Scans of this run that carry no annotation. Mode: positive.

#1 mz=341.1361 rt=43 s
mz,intensity
341.135,100
84.081,12
53.991,6
236.011,6

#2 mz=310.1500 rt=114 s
mz,intensity
310.146,100
146.027,75
100.022,20
256.951,4
89.034,4
108.042,3

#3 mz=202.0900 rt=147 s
mz,intensity
160.076,100
184.075,12
156.081,8
170.060,7

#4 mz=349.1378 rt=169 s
mz,intensity
349.137,100
289.114,23
84.081,4
68.911,4

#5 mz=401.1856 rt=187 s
mz,intensity
72.081,100
81.020,94
55.019,77

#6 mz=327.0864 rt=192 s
mz,intensity
327.087,100
267.065,13
199.076,8
84.081,8
298.251,7
176.176,7
253.091,7
241.085,6
284.819,6
149.059,6
135.045,6

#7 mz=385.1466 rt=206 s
mz,intensity
385.147,100
213.074,5
84.081,4
318.809,3
62.978,3

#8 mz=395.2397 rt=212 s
mz,intensity
395.243,100
377.231,20
91.914,4

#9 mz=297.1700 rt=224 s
mz,intensity
297.166,100
280.201,6
283.157,4
91.911,4
279.125,4
84.081,3
139.037,3
240.932,3
81.070,3

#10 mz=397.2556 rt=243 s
mz,intensity
397.257,100
379.248,9
159.117,8
107.086,7
95.086,6
379.300,5
70.065,5
67.055,4
59.944,3

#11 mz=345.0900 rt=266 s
mz,intensity
228.048,100
274.052,19
345.093,14

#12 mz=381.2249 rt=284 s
mz,intensity
381.222,100
95.085,7
170.992,5
124.990,5
79.939,4

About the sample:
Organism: Mus musculus
Instrument: Q Exactive
Sample: material: feces; treatment: vehicle (borate-buffered saline); time: day 48; method: C18 reverse phase, positive mode, Q Exactive; setting: normal light:dark cycle; social defeat: SD; strain: C57BL/6N; latitude and longitude as deposited: 40.10 N, 107.25 W
Study: ONR Primary - Stool
Accession: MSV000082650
